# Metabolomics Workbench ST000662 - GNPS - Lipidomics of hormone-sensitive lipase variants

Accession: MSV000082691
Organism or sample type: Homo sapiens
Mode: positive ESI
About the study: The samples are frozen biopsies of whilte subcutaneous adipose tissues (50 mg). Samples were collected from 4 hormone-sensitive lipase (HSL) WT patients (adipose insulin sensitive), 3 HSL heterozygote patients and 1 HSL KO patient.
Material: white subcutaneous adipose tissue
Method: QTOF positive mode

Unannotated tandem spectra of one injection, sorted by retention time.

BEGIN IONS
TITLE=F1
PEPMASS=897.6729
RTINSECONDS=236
897.6677 999
889.1577 57
233.1757 52
407.2987 45
175.1339 32
674.5010 32
888.6570 32
732.5562 25
328.7511 23
291.2164 22
367.2629 18
117.0912 17
657.4808 17
848.6363 15
END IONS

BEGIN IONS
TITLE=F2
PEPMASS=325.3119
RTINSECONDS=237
325.3120 999
223.1085 380
97.1027 338
167.1440 334
251.2324 312
181.0614 299
163.1465 291
307.3023 284
181.1574 273
71.0879 255
149.1322 255
283.1839 249
85.1024 214
255.2374 210
END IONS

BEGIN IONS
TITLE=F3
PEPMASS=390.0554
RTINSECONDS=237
195.0356 999
196.0393 858
149.0231 540
116.9693 390
372.0586 326
117.9713 141
167.0341 88
373.2989 64
153.9950 44
152.9887 43
134.9804 38
279.1595 24
311.2910 23
311.9886 20
END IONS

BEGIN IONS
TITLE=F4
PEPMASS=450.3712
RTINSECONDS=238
59.0646 999
60.0839 106
60.0681 70
391.2831 63
149.0230 46
END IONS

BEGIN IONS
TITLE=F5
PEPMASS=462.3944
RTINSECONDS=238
462.3938 999
444.3811 882
427.3551 196
166.0871 133
445.3678 115
203.1076 109
165.0902 72
151.0759 67
175.0765 58
217.1200 48
420.3560 48
403.3632 43
445.1223 41
341.0176 39
END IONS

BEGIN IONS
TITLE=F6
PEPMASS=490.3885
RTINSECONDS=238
490.3886 999
100.1134 914
318.1106 161
317.1053 90
83.0879 68
149.0235 48
391.2864 44
274.1213 43
378.1310 42
204.9794 39
160.9909 29
205.9832 18
55.0574 18
261.1454 12
END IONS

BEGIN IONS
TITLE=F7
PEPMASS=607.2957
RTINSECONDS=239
413.2665 999
217.0178 517
607.2943 451
301.1410 36
195.0361 28
411.9556 12
END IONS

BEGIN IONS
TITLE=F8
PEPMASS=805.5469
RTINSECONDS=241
414.2701 999
805.5511 956
413.2659 613
415.2713 574
788.5936 38
745.3739 28
662.4559 26
614.1661 25
301.1384 23
620.5259 22
745.2392 20
302.1462 19
745.4659 18
774.4660 16
END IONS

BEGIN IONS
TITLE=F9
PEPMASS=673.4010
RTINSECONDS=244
195.0352 999
673.4013 500
116.9682 75
615.1816 43
632.1722 21
614.1799 21
479.3746 17
655.1242 16
134.9795 14
616.1733 13
END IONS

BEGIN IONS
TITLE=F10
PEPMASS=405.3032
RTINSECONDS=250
405.3020 999
149.0233 887
195.0359 503
71.0884 239
275.1636 187
323.2324 176
261.1525 158
116.9694 153
127.1482 150
57.0743 128
113.1353 89
257.0387 88
241.0256 84
279.1605 63
END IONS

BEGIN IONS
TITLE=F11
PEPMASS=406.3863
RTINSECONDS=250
389.3631 999
140.0708 191
313.3096 162
255.2666 134
71.0880 83
57.0736 82
85.1026 73
197.2256 60
149.0243 53
59.0651 46
323.2144 27
99.1174 27
117.0924 26
113.1338 25
END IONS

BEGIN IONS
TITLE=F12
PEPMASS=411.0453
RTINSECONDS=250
217.0176 999
411.0474 184
351.2566 97
351.0552 15
369.2636 14
232.9844 13
217.1048 13
195.0351 11
149.0250 10
END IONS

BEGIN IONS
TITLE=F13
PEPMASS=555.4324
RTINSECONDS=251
555.4389 999
520.4064 258
59.0638 220
495.2620 109
538.3773 107
372.1024 106
217.0202 65
340.2964 59
435.3091 58
356.0807 57
520.4433 55
361.2490 53
339.2903 52
537.4619 46
END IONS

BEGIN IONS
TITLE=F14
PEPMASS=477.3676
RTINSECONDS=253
477.3672 999
59.0642 777
377.2756 132
417.1562 83
460.2784 57
435.3455 46
436.3119 41
417.2931 37
195.0406 26
459.3878 24
436.2337 24
417.2642 23
395.2818 18
468.8095 15
END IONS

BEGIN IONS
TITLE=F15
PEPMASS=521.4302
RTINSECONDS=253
521.4315 999
59.0641 220
195.0381 25
463.3746 22
503.3639 16
417.2646 15
445.3600 12
519.7969 11
461.3450 10
461.3633 9
461.2837 8
463.3985 8
335.2906 7
503.4161 6
END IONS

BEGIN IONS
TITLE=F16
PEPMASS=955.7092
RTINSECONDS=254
955.7088 999
617.1763 64
947.1997 38
616.1727 32
175.1324 22
233.1750 22
291.2158 19
632.1700 15
947.7190 15
895.5637 14
117.0925 14
788.5693 12
674.5089 12
465.3407 12
END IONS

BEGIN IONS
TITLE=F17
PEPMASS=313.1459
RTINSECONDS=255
149.0233 999
91.0556 903
205.0858 133
271.9398 86
253.1527 77
170.1165 53
59.0631 50
65.0403 45
170.0830 39
296.2292 38
295.2273 38
278.2245 37
131.0835 34
57.0726 34
END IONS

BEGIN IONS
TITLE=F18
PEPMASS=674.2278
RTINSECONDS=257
616.1755 999
614.1785 364
674.2274 231
195.0349 62
638.1562 50
557.1641 43
555.1617 19
196.0382 15
521.1431 11
END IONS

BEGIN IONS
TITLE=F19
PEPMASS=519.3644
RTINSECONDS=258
519.3643 999
459.2750 675
501.3525 427
59.0639 279
177.0526 77
443.3513 66
195.0355 60
461.3619 52
501.4060 42
459.3453 36
347.2973 30
517.7735 19
478.2563 18
425.3409 16
END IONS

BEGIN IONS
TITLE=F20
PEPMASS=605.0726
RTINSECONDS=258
217.0178 999
411.0459 911
605.0778 137
587.0522 73
393.0370 23
587.4692 17
545.3398 15
545.1285 14
409.7667 13
587.4982 13
308.9371 10
END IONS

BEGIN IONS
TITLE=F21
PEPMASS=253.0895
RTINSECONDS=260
195.0365 999
116.9688 827
59.0648 471
253.0889 113
134.9789 77
152.9891 35
114.9530 31
88.9384 26
END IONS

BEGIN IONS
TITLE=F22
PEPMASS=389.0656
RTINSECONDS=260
195.0361 999
116.9686 343
371.0539 175
389.0641 63
134.9785 49
152.9893 24
329.0078 19
END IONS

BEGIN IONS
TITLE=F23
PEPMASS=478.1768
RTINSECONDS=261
371.1010 999
377.2741 709
281.0494 547
355.0674 475
443.3502 381
223.0630 253
478.1776 240
461.3614 236
59.0632 208
297.0811 205
266.9965 193
207.0309 150
460.3726 136
437.3156 126
END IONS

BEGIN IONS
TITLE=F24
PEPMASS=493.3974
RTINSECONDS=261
493.3925 999
59.0632 706
475.4061 41
415.2747 39
327.9716 34
195.0338 33
217.0161 31
377.2937 28
351.1299 27
58.8879 22
203.1417 20
433.1331 20
181.1198 19
156.0718 18
END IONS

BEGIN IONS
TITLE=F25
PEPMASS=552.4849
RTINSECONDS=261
552.4803 999
535.4550 647
534.2773 121
177.1104 100
89.0600 95
133.0874 90
517.3761 83
338.3511 67
283.1785 45
511.2222 41
341.3370 38
490.3842 36
385.3728 32
214.8954 27
END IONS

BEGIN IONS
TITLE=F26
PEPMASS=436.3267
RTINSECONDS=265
376.2890 999
401.3392 125
153.0544 117
374.2738 113
394.2964 91
418.3385 84
338.2411 67
137.0600 65
154.0581 55
366.2706 55
310.2100 54
324.2225 51
296.1940 49
380.2864 47
END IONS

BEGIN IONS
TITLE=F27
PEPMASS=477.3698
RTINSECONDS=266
436.3087 999
376.2890 402
477.3677 302
59.0637 195
374.2691 35
394.3022 29
459.3333 24
195.0401 17
434.9318 14
155.0718 13
444.3522 11
435.2113 11
98.9747 11
392.2915 11
END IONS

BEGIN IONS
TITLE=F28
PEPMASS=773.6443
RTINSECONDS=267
436.3085 999
773.6429 726
376.2888 110
184.0726 95
419.3167 36
435.3411 35
434.9299 30
338.3385 26
436.0902 16
756.5761 11
END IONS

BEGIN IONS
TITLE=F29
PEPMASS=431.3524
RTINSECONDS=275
431.3519 999
237.0827 381
195.0358 290
167.0703 256
116.9685 134
175.0754 38
207.1012 34
414.3516 32
189.0907 25
413.3405 24
134.9778 18
151.0781 17
413.3852 15
403.3561 14
END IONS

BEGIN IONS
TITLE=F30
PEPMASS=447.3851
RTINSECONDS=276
429.3731 999
195.0355 362
387.3601 315
181.0503 196
401.3528 187
177.0907 177
253.0881 167
419.3500 162
139.0388 117
165.0888 101
429.3349 89
191.1052 85
411.3698 82
289.2190 77
END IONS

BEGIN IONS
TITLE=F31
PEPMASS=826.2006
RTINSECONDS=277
826.1993 999
632.1716 804
616.1763 64
808.5783 28
631.1660 26
823.6244 20
184.0722 17
614.1565 17
808.1920 17
572.1450 14
648.1649 13
573.1611 12
391.2885 10
619.1749 9
END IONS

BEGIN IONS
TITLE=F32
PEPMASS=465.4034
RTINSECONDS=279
59.0639 999
447.3757 634
432.3616 633
407.3593 593
447.3451 506
447.4045 276
195.0354 243
430.3784 226
393.3040 216
59.0898 192
463.9002 187
420.3130 178
401.3590 174
178.1051 174
END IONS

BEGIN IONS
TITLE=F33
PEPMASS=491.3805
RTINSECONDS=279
491.3819 999
59.0640 398
431.3584 214
459.3615 98
408.2207 69
195.0359 60
433.3627 59
431.3874 53
101.1209 51
371.2274 49
372.2401 44
141.0515 27
431.2685 24
95.0885 22
END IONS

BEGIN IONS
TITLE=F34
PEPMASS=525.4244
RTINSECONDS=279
525.4241 999
59.0644 260
465.3264 129
490.3863 49
282.0472 37
523.7849 25
429.3679 17
265.1353 13
523.7623 13
507.4334 12
507.4112 12
465.2989 12
465.3841 12
195.0359 11
END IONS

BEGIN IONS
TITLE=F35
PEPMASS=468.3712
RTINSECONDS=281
410.3165 999
468.3727 612
59.0644 134
191.1069 95
151.0769 65
189.0902 52
451.3806 46
391.3520 37
373.3102 34
206.1275 24
218.1337 22
150.0682 22
177.0912 21
451.3388 21
END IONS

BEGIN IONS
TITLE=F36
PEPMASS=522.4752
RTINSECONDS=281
487.3782 999
427.3575 674
445.3691 452
165.0909 143
203.1066 124
505.4435 102
522.4720 82
231.1376 57
191.1084 53
177.0902 52
205.1222 50
189.0905 41
245.1531 35
217.1220 33
END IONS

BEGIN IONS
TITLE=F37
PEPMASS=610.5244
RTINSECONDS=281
610.5240 999
575.4819 78
528.3693 73
314.3041 70
575.4383 69
593.4146 67
355.0678 47
197.0847 30
385.3767 28
593.4713 26
593.5195 26
416.2055 22
103.0772 22
147.1021 20
END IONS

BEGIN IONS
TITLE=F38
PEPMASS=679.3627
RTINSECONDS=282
619.1840 999
618.1830 214
485.3568 160
217.0195 59
425.3478 55
619.3616 54
402.9636 43
662.4435 41
635.2585 41
59.0633 40
617.1396 40
617.1603 40
617.1816 40
559.1669 38
END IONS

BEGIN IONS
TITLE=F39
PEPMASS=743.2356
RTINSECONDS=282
743.2426 999
59.0638 253
725.5370 204
184.0737 140
238.9980 90
639.1558 74
725.5984 63
683.1950 61
683.2909 61
654.6443 60
655.0558 60
195.0358 50
595.1874 43
548.4742 41
END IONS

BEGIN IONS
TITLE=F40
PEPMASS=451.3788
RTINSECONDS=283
451.3757 999
187.0365 439
59.0632 222
391.3178 207
293.2097 168
265.1810 144
433.3653 139
177.0913 133
321.2398 130
289.2217 129
307.2295 128
165.0912 114
415.3529 92
279.2003 78
END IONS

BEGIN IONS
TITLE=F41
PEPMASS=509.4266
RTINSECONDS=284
509.4324 999
59.0641 199
449.3727 155
59.0756 84
491.4377 81
433.3624 76
433.3789 76
315.1725 65
195.0347 51
167.0715 47
447.3696 39
71.0880 35
154.9126 34
155.0685 17
END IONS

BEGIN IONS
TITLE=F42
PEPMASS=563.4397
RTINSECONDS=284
563.4394 999
59.0639 322
445.3676 200
545.4950 166
545.4197 141
195.0387 139
503.2994 128
487.3700 94
503.3105 80
427.3497 66
100.1128 28
217.0154 21
445.3951 15
165.0927 9
END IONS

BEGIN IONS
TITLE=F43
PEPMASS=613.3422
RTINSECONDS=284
195.0350 999
613.3416 227
116.9683 76
134.9781 27
59.0634 24
553.0725 13
509.2602 12
356.0639 10
END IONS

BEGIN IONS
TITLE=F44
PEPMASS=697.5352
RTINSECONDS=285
697.5309 999
638.1559 148
594.1694 79
59.0641 50
695.3405 28
656.1719 28
521.1306 27
679.4925 14
679.4578 9
593.8270 9
59.0772 8
279.0923 6
END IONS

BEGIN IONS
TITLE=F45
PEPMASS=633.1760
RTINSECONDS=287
633.1812 999
616.1786 463
571.1783 306
498.1506 241
615.1696 107
555.1489 90
560.1497 89
556.1603 69
615.4974 42
618.1520 34
525.1687 30
573.1683 29
557.1577 28
542.1326 24
END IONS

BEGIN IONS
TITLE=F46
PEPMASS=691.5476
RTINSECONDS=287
184.0738 999
673.5016 439
631.1810 365
497.4182 336
632.1761 296
633.1890 227
339.2966 139
195.0331 112
259.0624 109
629.3233 94
498.1467 84
413.2569 61
689.3688 59
650.2255 58
END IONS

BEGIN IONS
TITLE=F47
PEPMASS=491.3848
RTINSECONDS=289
491.3824 999
59.0633 854
195.0361 92
456.3348 18
449.3675 18
431.3762 18
119.0871 16
458.3379 15
433.3913 14
408.2168 14
406.8320 14
371.2277 13
458.3704 11
431.3307 11
END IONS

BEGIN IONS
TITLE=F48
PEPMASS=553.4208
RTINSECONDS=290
553.4147 999
59.0634 547
535.4398 133
493.3388 73
195.0330 71
536.3852 57
493.2730 55
463.3804 47
493.0397 36
471.3148 36
419.3463 34
372.0979 32
130.1590 31
474.0459 27
END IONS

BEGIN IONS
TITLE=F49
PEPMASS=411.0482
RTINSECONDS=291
217.0176 999
411.0476 208
151.0754 27
165.0863 20
393.3302 18
375.3075 18
149.0233 16
193.1236 14
179.0956 12
167.0988 12
232.9812 12
59.0649 12
150.0260 11
END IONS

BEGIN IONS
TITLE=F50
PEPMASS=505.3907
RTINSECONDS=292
505.3886 999
445.3651 332
417.3711 175
445.3114 160
403.3558 152
427.3544 95
399.3625 88
59.0626 62
165.0898 39
385.3442 37
319.2240 36
137.0597 35
167.0694 30
221.1519 28
END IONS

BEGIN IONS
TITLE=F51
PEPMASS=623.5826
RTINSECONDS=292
623.5804 999
557.1672 653
616.1781 554
563.3608 340
605.4780 323
498.1416 265
547.5151 231
286.2494 205
337.2760 200
59.0646 192
195.0347 183
497.1420 110
339.2823 109
467.3694 107
END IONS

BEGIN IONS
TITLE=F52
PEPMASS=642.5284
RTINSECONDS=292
642.5269 999
589.4817 582
607.4925 344
351.2502 250
313.2727 235
227.1286 213
467.3735 171
411.3469 118
507.4025 108
491.4084 101
277.2160 97
625.4984 66
195.0361 61
483.3651 57
END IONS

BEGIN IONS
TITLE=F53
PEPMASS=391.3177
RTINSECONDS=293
149.0238 999
167.0335 149
279.1593 53
71.0884 29
195.0367 23
121.0285 19
57.0741 19
113.1326 19
197.0422 16
261.1472 14
116.9676 14
196.0408 13
END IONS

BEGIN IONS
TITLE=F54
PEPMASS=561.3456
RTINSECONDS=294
561.3469 999
501.3289 184
483.3143 139
543.3396 100
445.3697 74
363.2591 73
526.4206 40
525.4752 29
59.0625 26
501.3755 26
235.0251 25
205.0173 25
508.2881 17
502.2792 17
END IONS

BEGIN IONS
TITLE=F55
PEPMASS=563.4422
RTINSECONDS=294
563.4418 999
445.3693 205
100.1127 196
59.0642 162
522.2504 130
545.4949 100
505.3886 80
504.2539 80
59.0745 78
545.3505 75
545.4257 50
427.3647 44
205.1241 41
546.4095 33
END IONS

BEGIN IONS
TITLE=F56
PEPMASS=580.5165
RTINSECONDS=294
580.5201 999
563.4871 300
313.3102 99
545.4927 91
255.2695 84
59.0653 48
527.4768 44
71.0901 43
371.3517 31
197.2239 25
562.4872 23
117.0915 21
85.1057 21
455.3518 20
END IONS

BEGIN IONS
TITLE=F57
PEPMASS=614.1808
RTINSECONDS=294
614.1817 999
195.0351 215
555.1669 121
456.3546 68
554.3195 44
196.0395 43
579.3882 27
116.9680 26
534.3065 22
579.3650 18
180.9812 16
281.0099 13
597.4210 12
596.2080 12
END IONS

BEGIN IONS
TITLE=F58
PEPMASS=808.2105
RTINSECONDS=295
808.2076 999
614.1805 907
616.1780 58
790.5754 42
748.3629 30
623.5026 29
184.0745 15
555.1668 14
748.4322 11
790.2609 10
END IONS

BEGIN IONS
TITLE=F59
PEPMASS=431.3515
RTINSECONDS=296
431.3511 999
167.0697 267
237.0819 215
195.0350 141
116.9678 43
207.1003 25
175.0755 25
413.3415 21
151.0749 18
189.0913 13
177.0924 13
203.1055 12
134.9783 12
179.0714 10
END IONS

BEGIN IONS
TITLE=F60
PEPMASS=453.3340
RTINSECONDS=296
453.3332 999
418.3605 178
259.0634 143
217.0193 94
151.0762 58
429.3898 45
187.0357 41
390.3423 40
59.0647 33
195.0331 33
436.3361 28
435.3260 28
152.0801 25
121.0983 19
END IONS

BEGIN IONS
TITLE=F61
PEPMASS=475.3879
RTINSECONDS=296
475.3878 999
59.0641 267
195.0351 99
237.0805 59
59.0733 54
151.0783 25
116.9669 17
454.7679 11
415.3624 10
411.3501 10
281.1591 9
67.0594 8
109.1007 8
232.9873 8
END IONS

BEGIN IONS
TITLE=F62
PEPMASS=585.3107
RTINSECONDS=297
195.0359 999
585.3117 223
116.9686 98
134.9777 39
371.0566 36
197.0403 28
196.0380 26
373.0565 24
567.4545 24
549.4373 23
339.2721 18
59.0639 16
196.1430 14
550.4561 12
END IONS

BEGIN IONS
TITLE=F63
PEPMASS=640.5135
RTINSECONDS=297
605.4760 999
195.0351 598
293.2120 392
313.2727 379
367.2469 359
623.4844 175
165.0903 160
429.3648 96
565.0879 74
623.4191 73
116.9698 56
371.0539 41
446.4032 41
622.2081 39
END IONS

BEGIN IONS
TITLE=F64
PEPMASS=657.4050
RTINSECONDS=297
616.1779 999
195.0358 445
657.4066 123
116.9675 56
639.1606 39
553.3162 38
557.1697 34
639.4854 33
383.2470 24
617.1795 22
514.4508 18
463.3832 18
557.1474 17
485.3579 16
END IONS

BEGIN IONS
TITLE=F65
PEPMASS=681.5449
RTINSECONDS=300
681.5504 999
622.4779 260
498.4873 138
468.4780 22
59.0642 19
664.4594 13
474.4642 10
195.0358 8
679.3681 8
492.4824 5
END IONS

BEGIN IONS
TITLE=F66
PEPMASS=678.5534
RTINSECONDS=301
678.5514 999
184.0731 273
618.1822 166
185.0766 117
186.0779 102
617.1778 25
187.0805 15
676.4119 7
660.5452 7
616.1731 6
124.9998 6
559.1707 5
END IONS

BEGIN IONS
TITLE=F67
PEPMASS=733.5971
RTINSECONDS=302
675.5435 999
184.0735 326
616.1769 187
638.1608 26
674.2298 20
715.4890 17
592.4997 14
59.0638 13
615.1811 13
698.5104 11
END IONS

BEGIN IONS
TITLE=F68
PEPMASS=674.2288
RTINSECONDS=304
616.1758 999
614.1816 328
674.2300 215
557.1628 40
441.9891 20
618.0056 15
638.1606 11
195.0363 11
555.1690 11
END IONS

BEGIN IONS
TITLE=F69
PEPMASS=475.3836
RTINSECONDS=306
475.3808 999
415.3566 184
59.0644 115
151.0750 69
163.0751 43
429.3712 39
397.3514 37
195.0361 34
167.0694 24
417.3607 22
458.4058 22
457.3676 21
177.0922 20
191.1087 18
END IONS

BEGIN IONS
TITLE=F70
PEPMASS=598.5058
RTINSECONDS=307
598.5016 999
563.4637 250
339.2895 208
311.2583 159
283.2271 157
581.4775 148
321.2790 118
265.2163 97
545.4600 77
197.1545 67
521.1390 60
283.0513 56
493.3827 48
213.1499 47
END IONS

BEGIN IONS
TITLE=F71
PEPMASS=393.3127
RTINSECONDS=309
393.3150 999
268.1818 198
149.0240 166
150.0266 115
151.0286 53
253.1575 45
195.0364 35
267.1725 26
211.1470 22
199.1495 21
372.7560 20
69.0722 19
293.0066 18
167.0326 18
END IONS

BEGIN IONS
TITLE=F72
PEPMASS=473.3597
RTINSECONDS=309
473.3604 999
195.0357 712
441.3336 416
279.0943 371
237.0819 307
167.0706 265
209.0817 156
413.3438 150
116.9681 139
151.0744 109
415.3448 74
390.9739 52
134.9793 47
421.2391 46
END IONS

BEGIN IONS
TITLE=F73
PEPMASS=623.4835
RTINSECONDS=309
605.4773 999
293.2116 232
313.2738 160
367.2481 139
588.4691 72
59.0635 57
195.0350 36
567.3158 23
511.2587 22
467.3730 19
337.2787 17
338.2757 17
275.1999 15
455.1972 15
END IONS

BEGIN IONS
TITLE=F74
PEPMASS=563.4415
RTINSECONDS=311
563.4424 999
59.0638 328
487.3755 198
545.4505 71
503.4184 40
545.4983 36
417.3717 31
505.3599 29
445.3741 27
151.0730 27
546.4648 24
177.0881 20
282.2733 17
487.3479 17
END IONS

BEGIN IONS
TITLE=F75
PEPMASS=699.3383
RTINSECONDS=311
639.1599 999
595.1647 251
195.0358 205
522.1363 143
487.3762 135
657.1695 97
657.2061 76
681.4023 72
521.1371 67
595.1811 66
59.0659 57
638.1556 53
699.3481 33
640.4514 32
END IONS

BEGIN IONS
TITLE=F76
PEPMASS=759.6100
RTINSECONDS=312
701.5571 999
184.0735 256
683.5599 21
576.4935 15
618.5141 11
700.5006 11
END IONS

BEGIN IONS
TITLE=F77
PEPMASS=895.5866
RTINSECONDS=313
701.5584 999
895.5911 500
184.0725 184
614.1805 32
576.5043 23
617.1709 21
723.5357 16
859.4468 10
END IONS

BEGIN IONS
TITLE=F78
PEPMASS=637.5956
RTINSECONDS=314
637.5973 999
547.5195 233
59.0639 102
619.4893 41
227.2133 21
210.1875 17
339.2857 15
557.4658 13
353.2329 10
620.0100 10
577.3931 10
321.2854 10
455.3163 9
195.0354 9
END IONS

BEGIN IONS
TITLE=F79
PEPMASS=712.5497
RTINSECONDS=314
712.5399 999
653.4826 166
529.4739 141
493.3844 76
184.0738 60
676.4924 22
638.6483 21
609.1204 21
439.3077 18
59.0640 17
413.2643 17
653.1298 14
86.0971 13
500.4921 13
END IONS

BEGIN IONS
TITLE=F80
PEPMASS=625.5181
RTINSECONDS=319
625.5190 999
195.0357 649
339.2892 162
116.9681 63
431.3510 26
203.1789 17
623.5325 12
265.2519 12
134.9784 12
393.3000 10
269.2258 10
119.0859 8
135.1162 7
152.9883 7
END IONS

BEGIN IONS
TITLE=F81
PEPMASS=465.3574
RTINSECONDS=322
430.3759 999
432.3607 256
165.0913 116
166.0622 58
166.0945 55
465.3586 53
448.3891 29
429.3714 26
163.1118 23
402.3481 19
205.1206 16
191.1059 14
429.0195 14
164.1143 13
END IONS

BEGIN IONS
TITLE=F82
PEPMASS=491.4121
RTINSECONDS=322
491.4115 999
59.0638 239
432.3556 180
431.3527 59
433.3553 33
473.3959 32
60.0658 25
167.0711 20
408.2334 15
297.2231 12
195.0353 11
489.8752 11
168.0751 8
165.0956 8
END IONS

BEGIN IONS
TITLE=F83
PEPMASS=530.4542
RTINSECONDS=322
431.3523 999
530.4538 512
167.0689 122
512.3556 98
470.3588 85
264.0230 64
100.1153 54
430.0079 47
221.1171 45
474.3196 41
413.3396 31
362.1922 29
418.2501 27
250.0646 27
END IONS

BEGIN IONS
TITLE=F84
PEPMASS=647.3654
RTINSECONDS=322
453.3340 999
647.3628 592
187.0369 190
453.3888 130
201.0439 102
217.0179 79
629.4750 35
546.3605 20
543.2788 20
645.3042 14
587.3339 14
453.0924 12
END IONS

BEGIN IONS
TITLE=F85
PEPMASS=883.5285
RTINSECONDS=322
883.5297 999
689.5576 754
184.0732 156
824.5762 117
453.3341 88
283.0182 88
700.5877 48
623.5013 31
601.5197 30
671.5504 14
419.3232 12
124.9977 10
420.3200 9
865.6097 8
END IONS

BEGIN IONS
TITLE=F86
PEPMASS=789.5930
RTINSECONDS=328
731.5406 999
184.0730 165
604.5295 113
730.5364 84
602.5229 34
600.5052 27
603.5257 24
185.0767 20
771.5855 19
END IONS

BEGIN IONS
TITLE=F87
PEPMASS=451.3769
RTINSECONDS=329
451.3761 999
409.3319 332
165.0907 165
391.3207 164
177.0915 133
151.0757 102
373.3120 93
293.2133 91
321.2433 75
279.1969 71
307.2262 66
251.1658 61
265.1791 59
179.1072 53
END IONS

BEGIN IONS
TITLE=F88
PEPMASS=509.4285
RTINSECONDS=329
509.4302 999
59.0641 470
491.4658 389
451.3792 259
262.2512 204
263.2563 158
468.3604 116
179.1078 75
409.3344 73
473.4539 65
391.3200 55
195.0339 52
238.1431 47
251.2501 47
END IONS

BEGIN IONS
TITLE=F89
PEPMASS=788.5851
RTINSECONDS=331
730.5388 999
603.5243 504
184.0733 177
602.5225 95
601.5182 59
756.6005 10
END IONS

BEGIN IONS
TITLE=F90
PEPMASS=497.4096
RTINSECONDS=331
497.4095 999
165.0906 395
437.3388 386
69.0478 168
429.3744 107
456.3217 26
456.3560 21
480.4857 19
177.0920 14
205.1208 12
437.4008 11
59.0617 11
177.0752 9
435.9505 9
END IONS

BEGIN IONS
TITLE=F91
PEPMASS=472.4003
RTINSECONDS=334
414.3495 999
472.4019 500
151.0762 120
59.0648 120
455.4110 50
455.3902 40
191.1035 38
165.0912 32
437.4048 30
454.3977 27
437.3945 25
129.0567 18
101.0629 16
150.0666 15
END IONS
